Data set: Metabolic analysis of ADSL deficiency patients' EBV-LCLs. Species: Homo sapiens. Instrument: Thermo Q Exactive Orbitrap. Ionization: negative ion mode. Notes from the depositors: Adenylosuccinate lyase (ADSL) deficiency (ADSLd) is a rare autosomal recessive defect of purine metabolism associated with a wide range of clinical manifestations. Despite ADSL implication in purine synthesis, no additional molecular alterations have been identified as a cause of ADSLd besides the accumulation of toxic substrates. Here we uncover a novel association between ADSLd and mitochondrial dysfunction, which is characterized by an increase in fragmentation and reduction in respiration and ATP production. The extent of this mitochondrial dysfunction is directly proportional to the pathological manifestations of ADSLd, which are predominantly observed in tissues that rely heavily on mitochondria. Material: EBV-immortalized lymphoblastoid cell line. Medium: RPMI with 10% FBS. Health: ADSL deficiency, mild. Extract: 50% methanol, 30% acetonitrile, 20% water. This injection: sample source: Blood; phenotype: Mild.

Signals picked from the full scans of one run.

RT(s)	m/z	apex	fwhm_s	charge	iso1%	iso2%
577	206.950	9.3e4	37	-	-	-
577	94.993	8.7e4	15	-	-	-
577	94.977	7.4e4	25	-	-	-
577	463.194	6.0e4	14	-	-	-
577	256.086	4.9e4	48	-	-	-
578	154.947	6.1e5	39	-	-	-
578	95.980	5.7e5	9	-	-	-
578	302.073	3.8e5	18	-	-	-
578	275.054	2.3e5	19	-	-	-
578	319.004	1.3e5	20	-	-	-
578	321.002	1.3e5	20	-	-	-
578	262.006	9.9e4	14	-	-	-
578	181.072	7.7e4	42	-	-	-
578	159.030	7.6e4	60	-	-	-
578	220.083	6.9e4	43	-	-	-
578	223.109	5.8e4	54	-	-	-
579	277.051	8.2e4	13	-	-	-
579	205.072	7.3e4	52	-	-	-
579	114.936	6.5e4	14	-	-	-
579	297.135	5.7e4	39	-	-	-
581	128.035	5.6e5	24	-	-	-
581	101.024	4.0e5	107	-	-	-
581	149.046	1.8e5	21	-	-	-
581	288.120	1.7e5	15	-	-	-
581	162.077	1.2e5	14	-	-	-
581	120.046	8.6e4	58	-	-	-
581	103.015	6.6e4	48	-	-	-
581	389.078	6.3e4	8	-	-	-
581	409.184	5.7e4	11	-	-	-
582	152.044	4.8e5	14	-	-	-
582	76.970	3.9e5	15	-	-	-
582	239.077	2.7e5	20	-	-	-
582	170.102	1.1e5	36	-	-	-
582	283.113	1.0e5	9	-	-	-
582	112.052	9.6e4	37	-	-	-
582	229.083	7.4e4	27	-	-	-
582	305.096	6.5e4	6	-	-	-
582	343.064	5.8e4	20	-	-	-
582	207.051	5.3e4	38	-	-	-
583	125.900	3.8e5	19	-	-	-
583	394.147	1.4e5	10	-	-	-
583	203.834	1.4e5	138	-	-	-
583	176.044	1.2e5	24	-	-	-
583	250.037	8.8e4	48	-	-	-
583	214.045	8.5e4	14	-	-	-
583	221.067	7.1e4	13	-	-	-
583	341.150	5.9e4	10	-	-	-
583	203.093	5.3e4	40	-	-	-
584	174.955	3.1e5	43	-	-	-
584	192.037	2.4e5	14	-	-	-
584	258.009	2.2e5	13	-	-	-
584	298.001	1.4e5	11	-	-	-
584	174.962	7.7e4	39	-	-	-
584	283.078	6.9e4	33	-	-	-
584	341.991	5.4e4	5	-	-	-
584	155.059	5.1e4	19	-	-	-
586	159.066	2.0e5	124	-	-	-
586	208.935	1.4e5	43	-	-	-
586	328.028	1.0e5	19	-	-	-
586	310.903	7.2e4	33	-	-	-
586	256.096	6.0e4	8	-	-	-
586	269.212	5.3e4	72	-	-	-
586	78.959	4.8e4	13	-	-	-
587	171.031	7.0e4	48	-	-	-
587	411.090	5.7e4	43	-	-	-
587	220.767	5.4e4	34	-	-	-
587	290.030	5.0e4	27	-	-	-
588	318.096	4.3e5	15	-	-	-
588	171.006	2.3e5	15	-	-	-
588	124.040	1.3e5	54	-	-	-
588	137.036	8.0e4	157	-	-	-
588	285.537	5.1e4	8	-	-	-
588	261.064	4.9e4	9	-	-	-
589	572.081	2.7e5	11	-	-	-
589	348.097	1.9e5	14	-	-	-
589	241.012	9.2e4	13	-	-	-
589	312.012	7.1e4	38	-	-	-
589	114.936	5.4e4	13	-	-	-
591	76.970	3.7e5	6	-	-	-
591	134.973	5.6e4	35	-	-	-
592	254.882	1.3e5	42	-	-	-
592	319.100	7.2e4	13	-	-	-
592	211.098	6.5e4	62	-	-	-
593	142.917	1.5e5	48	-	-	-
593	146.966	1.4e5	35	-	-	-
593	192.990	1.1e5	14	-	-	-
593	313.932	9.4e4	39	-	-	-
593	234.922	8.3e4	32	-	-	-
593	283.974	6.9e4	11	-	-	-
593	285.064	6.8e4	13	-	-	-
593	249.109	6.7e4	14	-	-	-
593	117.929	5.6e4	40	-	-	-
593	288.076	5.3e4	9	-	-	-
593	344.979	4.8e4	6	-	-	-
594	281.978	6.2e5	15	-	-	-
594	148.005	2.2e5	13	-	-	-
594	239.014	1.9e5	9	-	-	-
594	359.956	1.2e5	13	-	-	-
594	233.924	9.2e4	42	-	-	-
594	282.977	7.0e4	11	-	-	-
